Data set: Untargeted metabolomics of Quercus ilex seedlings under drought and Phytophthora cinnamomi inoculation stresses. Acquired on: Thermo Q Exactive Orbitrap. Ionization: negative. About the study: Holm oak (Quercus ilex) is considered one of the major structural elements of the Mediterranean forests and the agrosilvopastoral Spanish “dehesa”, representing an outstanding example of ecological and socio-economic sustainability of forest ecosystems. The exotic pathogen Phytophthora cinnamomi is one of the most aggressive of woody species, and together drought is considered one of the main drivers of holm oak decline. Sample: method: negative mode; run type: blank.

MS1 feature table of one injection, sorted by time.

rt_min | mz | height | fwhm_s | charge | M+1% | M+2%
0.44 | 128.9593 | 4.4e5 | 2 | - | - | -
0.44 | 214.9336 | 4.3e5 | 2 | - | - | -
0.44 | 332.8687 | 3.4e5 | 3 | - | - | -
0.44 | 270.8999 | 3.3e5 | 2 | - | - | -
0.44 | 420.8898 | 3.1e5 | 1 | - | - | -
0.44 | 266.9233 | 3.0e5 | 50 | - | - | -
0.44 | 332.9216 | 2.9e5 | 1 | - | - | -
0.44 | 212.8814 | 2.9e5 | 4 | - | - | -
0.44 | 186.9293 | 2.8e5 | 2 | - | - | -
0.44 | 338.8872 | 2.8e5 | 1 | - | - | -
0.44 | 146.9461 | 2.8e5 | 3 | - | - | -
0.44 | 378.9177 | 2.6e5 | 1 | - | - | -
0.44 | 204.9567 | 2.6e5 | 2 | - | - | -
0.44 | 368.9180 | 2.3e5 | 1 | - | - | -
0.44 | 246.8942 | 2.3e5 | 2 | - | - | -
0.44 | 467.8350 | 2.1e5 | 2 | - | - | -
0.44 | 399.8480 | 2.0e5 | 2 | - | - | -
0.44 | 328.8790 | 1.9e5 | 1 | - | - | -
0.44 | 402.8974 | 1.9e5 | 2 | - | - | -
0.45 | 102.9566 | 2.4e6 | 2 | - | - | -
0.45 | 104.9537 | 9.3e5 | 2 | - | - | -
0.45 | 264.9339 | 9.1e5 | 2 | - | - | -
0.45 | 75.0086 | 7.5e5 | 2 | - | - | -
0.45 | 222.9153 | 6.9e5 | 3 | - | - | -
0.45 | 244.8970 | 6.3e5 | 2 | - | - | -
0.45 | 312.8843 | 5.2e5 | 1 | - | - | -
0.45 | 186.9386 | 5.1e5 | 2 | - | - | -
0.45 | 112.4195 | 4.5e5 | 2 | - | - | -
0.45 | 210.8837 | 4.4e5 | 3 | - | - | -
0.45 | 442.8721 | 4.4e5 | 1 | - | - | -
0.45 | 170.9442 | 3.9e5 | 2 | - | - | -
0.45 | 334.9106 | 3.3e5 | 2 | - | - | -
0.45 | 129.9756 | 3.2e5 | 2 | - | - | -
0.45 | 439.8876 | 3.0e5 | 2 | - | - | -
0.45 | 426.8559 | 3.0e5 | 2 | - | - | -
0.45 | 394.8899 | 2.9e5 | 2 | - | - | -
0.45 | 340.8763 | 2.8e5 | 3 | - | - | -
0.45 | 290.9028 | 2.7e5 | 2 | - | - | -
0.45 | 342.8735 | 2.5e5 | 2 | - | - | -
0.45 | 224.9124 | 2.5e5 | 3 | - | - | -
0.45 | 526.8750 | 2.4e5 | 1 | - | - | -
0.45 | 445.8537 | 2.2e5 | 2 | - | - | -
0.45 | 400.8562 | 2.1e5 | 2 | - | - | -
0.45 | 380.8719 | 2.0e5 | 1 | - | - | -
0.45 | 240.9285 | 1.9e5 | 1 | - | - | -
0.45 | 343.9051 | 1.8e5 | 2 | - | - | -
0.45 | 451.8195 | 1.6e5 | 2 | - | - | -
0.45 | 364.8557 | 1.6e5 | 2 | - | - | -
0.45 | 510.8585 | 1.5e5 | 2 | - | - | -
0.45 | 377.8661 | 6.7e5 | 3 | - | - | -
0.45 | 113.5543 | 5.6e5 | 4 | - | - | -
0.45 | 274.8867 | 4.4e5 | 5 | - | - | -
0.45 | 404.8738 | 4.0e5 | 2 | - | - | -
0.45 | 184.9156 | 3.1e5 | 3 | - | - | -
0.45 | 266.9046 | 2.8e5 | 2 | - | - | -
0.45 | 260.9157 | 1.8e5 | 5 | - | - | -
0.46 | 309.8789 | 1.5e6 | 7 | - | - | -
0.46 | 336.8866 | 9.4e5 | 5 | - | - | -
0.46 | 272.8893 | 4.6e5 | 194 | - | - | -
0.46 | 383.8321 | 2.6e5 | 3 | 1 | 40 | -
0.46 | 456.8457 | 1.8e5 | 5 | - | - | -
0.46 | 132.8676 | 2.2e6 | 3 | - | - | -
0.46 | 96.9600 | 1.9e6 | 1 | - | - | -
0.46 | 370.8680 | 1.5e5 | 2 | - | - | -
0.47 | 172.9575 | 1.3e6 | 2 | - | - | -
0.47 | 232.9243 | 4.2e5 | 2 | - | - | -
0.47 | 278.9296 | 1.8e5 | 2 | - | - | -
0.47 | 252.9237 | 3.7e5 | 2 | - | - | -
0.48 | 563.1818 | 4.2e5 | 2 | 1 | 26 | -
0.48 | 225.0612 | 2.8e5 | 3 | - | - | -
0.48 | 162.8388 | 2.3e5 | 2 | - | - | -
0.48 | 160.8416 | 1.9e5 | 5 | - | - | -
0.48 | 615.1532 | 1.5e5 | 1 | - | - | -
0.49 | 197.8075 | 6.7e5 | 2 | - | - | -
0.49 | 112.4196 | 6.3e5 | 2 | - | - | -
0.49 | 195.8104 | 5.0e5 | 2 | - | - | -
0.49 | 113.5573 | 2.9e5 | 2 | - | - | -
0.49 | 277.0325 | 1.6e5 | 2 | - | - | -
0.49 | 181.9468 | 6.6e5 | 2 | - | - | -
0.49 | 146.9657 | 4.6e5 | 2 | - | - | -
0.49 | 401.1291 | 2.9e5 | 1 | - | - | -
0.49 | 129.9756 | 2.3e5 | 2 | - | - | -
0.49 | 160.9353 | 2.2e5 | 9 | - | - | -
0.49 | 159.9649 | 2.2e5 | 2 | - | - | -
0.50 | 75.0086 | 6.7e5 | 3 | - | - | -
0.50 | 94.9806 | 1.8e5 | 2 | - | - | -
0.50 | 252.9159 | 1.7e5 | 2 | - | - | -
0.50 | 89.0243 | 1.2e6 | 3 | - | - | -
0.50 | 377.0850 | 2.4e5 | 1 | - | - | -
0.50 | 465.7930 | 1.7e5 | 4 | - | - | -
0.51 | 142.9747 | 2.8e6 | 4 | - | - | -
0.51 | 191.0558 | 2.6e6 | 1 | 1 | 8 | -
0.51 | 387.1136 | 2.5e6 | 1 | 1 | 15 | -
0.51 | 110.9756 | 2.4e6 | 1 | - | - | -
0.51 | 247.8574 | 1.2e6 | 4 | - | - | -
0.51 | 439.0851 | 9.7e5 | 1 | 1 | 10 | -
0.51 | 98.9489 | 8.2e5 | 2 | - | - | -
0.51 | 341.1078 | 4.4e5 | 1 | - | - | -
0.51 | 289.0324 | 3.8e5 | 1 | - | - | -
0.51 | 205.9356 | 3.8e5 | 32 | - | - | -
0.51 | 213.8968 | 3.3e5 | 5 | - | - | -
0.51 | 105.0191 | 2.9e5 | 2 | - | - | -
0.51 | 345.8342 | 2.7e5 | 4 | - | - | -
0.51 | 443.8111 | 2.6e5 | 3 | - | - | -
0.51 | 134.8943 | 2.5e5 | 7 | - | - | -
0.51 | 179.0347 | 2.5e5 | 4 | - | - | -
0.51 | 549.1659 | 2.3e5 | 1 | - | - | -
0.51 | 244.9605 | 2.2e5 | 1 | - | - | -
0.51 | 164.0021 | 2.1e5 | 1 | - | - | -
0.51 | 101.9335 | 1.9e5 | 5 | - | - | -
0.51 | 455.1014 | 1.9e5 | 2 | - | - | -
0.51 | 238.1082 | 1.8e5 | 1 | - | - | -
0.51 | 410.7901 | 1.6e5 | 2 | - | - | -
0.51 | 153.0191 | 1.5e5 | 5 | - | - | -
0.51 | 145.9305 | 2.1e6 | 5 | - | - | -
0.51 | 100.9334 | 1.6e6 | 2 | - | - | -
0.51 | 291.8741 | 1.0e6 | 6 | 1 | 12 | -
0.51 | 233.9303 | 8.8e5 | 3 | - | - | -
0.51 | 293.8631 | 8.7e5 | 4 | - | - | -
0.51 | 133.0139 | 7.6e5 | 2 | - | - | -
0.51 | 352.8527 | 4.8e5 | 3 | 1 | 14 | -
0.51 | 239.8963 | 4.7e5 | 3 | - | - | -
0.51 | 358.8189 | 3.7e5 | 4 | - | - | -
0.51 | 200.9329 | 3.6e5 | 211 | - | - | -
0.51 | 100.9459 | 3.3e5 | 2 | - | - | -
0.51 | 115.9201 | 2.7e5 | 5 | - | - | -
0.51 | 391.8399 | 2.4e5 | 2 | - | - | -
0.51 | 129.0191 | 2.3e5 | 26 | - | - | -
0.51 | 413.8214 | 1.7e5 | 5 | - | - | -
0.51 | 98.0246 | 1.6e5 | 57 | - | - | -
0.52 | 221.9463 | 1.3e6 | 3 | - | - | -
0.52 | 87.0086 | 9.0e5 | 20 | - | - | -
0.52 | 303.9128 | 6.1e5 | 3 | - | - | -
0.52 | 103.0036 | 1.9e5 | 2 | - | - | -
0.52 | 115.0032 | 1.6e5 | 4 | - | - | -
0.53 | 225.8969 | 9.1e5 | 5 | - | - | -
0.53 | 184.9940 | 3.9e5 | 2 | - | - | -
0.53 | 227.8939 | 2.8e5 | 5 | - | - | -
0.53 | 230.9992 | 2.6e5 | 2 | - | - | -
0.53 | 257.8188 | 1.7e5 | 5 | - | - | -
0.53 | 89.0242 | 1.3e6 | 2 | - | - | -
0.53 | 199.8046 | 3.0e5 | 2 | - | - | -
0.53 | 231.8841 | 2.9e5 | 6 | - | - | -
0.53 | 275.8233 | 2.2e5 | 2 | - | - | -
0.53 | 273.8267 | 2.1e5 | 4 | - | - | -
0.53 | 187.0972 | 1.5e5 | 4 | - | - | -
0.54 | 112.4198 | 9.5e5 | 2 | - | - | -
0.54 | 113.5550 | 8.9e5 | 2 | - | - | -
0.54 | 188.9072 | 2.8e5 | 99 | - | - | -
0.54 | 384.9344 | 2.0e5 | 2 | - | - | -
0.55 | 112.4192 | 3.9e5 | 2 | - | - | -
0.55 | 254.8527 | 1.6e5 | 4 | - | - | -
0.56 | 154.9279 | 2.3e6 | 40 | - | - | -
0.56 | 130.9439 | 4.2e5 | 4 | - | - | -
0.56 | 236.8869 | 3.4e5 | 5 | - | - | -
0.56 | 184.9433 | 1.6e5 | 7 | - | - | -
0.56 | 118.9324 | 1.5e5 | 9 | - | - | -
0.56 | 156.9249 | 7.5e5 | 31 | - | - | -
0.56 | 112.9773 | 4.7e5 | 4 | - | - | -
0.56 | 140.9857 | 4.6e5 | 6 | - | - | -
0.56 | 212.9104 | 2.7e5 | 20 | - | - | -
0.56 | 112.9588 | 2.4e5 | 3 | - | - | -
0.57 | 196.8942 | 2.7e6 | 203 | 1 | 8 | -
0.57 | 314.9047 | 2.4e6 | 77 | - | - | -
0.57 | 264.8814 | 5.4e5 | 387 | - | - | -
0.57 | 174.9466 | 3.4e5 | 52 | - | - | -
0.57 | 98.9556 | 2.5e5 | 42 | - | - | -
0.57 | 232.9019 | 1.8e5 | 16 | - | - | -
0.57 | 294.8706 | 6.5e5 | 136 | - | - | -
0.57 | 412.8815 | 4.9e5 | 72 | - | - | -
0.57 | 434.8637 | 3.0e5 | 41 | - | - | -
0.57 | 456.8456 | 1.7e5 | 4 | - | - | -
0.57 | 218.9322 | 1.5e5 | 28 | - | - | -
0.58 | 296.8709 | 2.0e5 | 8 | - | - | -
0.58 | 227.9124 | 1.5e5 | 15 | - | - | -
0.59 | 203.9057 | 2.5e5 | 87 | - | - | -
0.60 | 89.0243 | 1.5e6 | 4 | - | - | -
0.60 | 345.8341 | 3.3e5 | 76 | - | - | -
0.60 | 96.9746 | 2.3e5 | 4 | - | - | -
0.61 | 98.9736 | 7.5e5 | 18 | - | - | -
0.61 | 315.8445 | 5.3e5 | 178 | - | - | -
0.62 | 113.5569 | 4.0e5 | 2 | - | - | -
0.63 | 142.9748 | 2.6e6 | 4 | - | - | -
0.64 | 210.9621 | 2.7e6 | 12 | - | - | -
0.64 | 152.9779 | 2.2e5 | 3 | - | - | -
0.64 | 367.8158 | 1.7e5 | 3 | - | - | -
0.64 | 112.4213 | 9.2e5 | 1 | - | - | -
0.64 | 275.9179 | 4.8e5 | 9 | - | - | -
0.64 | 391.8399 | 2.2e5 | 62 | - | - | -
0.64 | 157.0115 | 2.0e5 | 6 | - | - | -
0.64 | 384.9343 | 1.9e5 | 2 | - | - | -
0.65 | 113.5544 | 1.5e6 | 3 | - | - | -
0.65 | 112.4202 | 1.5e6 | 3 | - | - | -
0.65 | 97.4216 | 2.1e5 | 3 | - | - | -
0.65 | 96.5201 | 1.9e5 | 4 | - | - | -
0.65 | 113.5530 | 5.5e5 | 2 | - | - | -
0.65 | 343.8452 | 2.2e5 | 63 | - | - | -
0.65 | 383.8320 | 1.5e5 | 14 | - | - | -
0.66 | 202.9067 | 2.6e5 | 107 | - | - | -
0.66 | 112.4190 | 7.1e5 | 2 | - | - | -
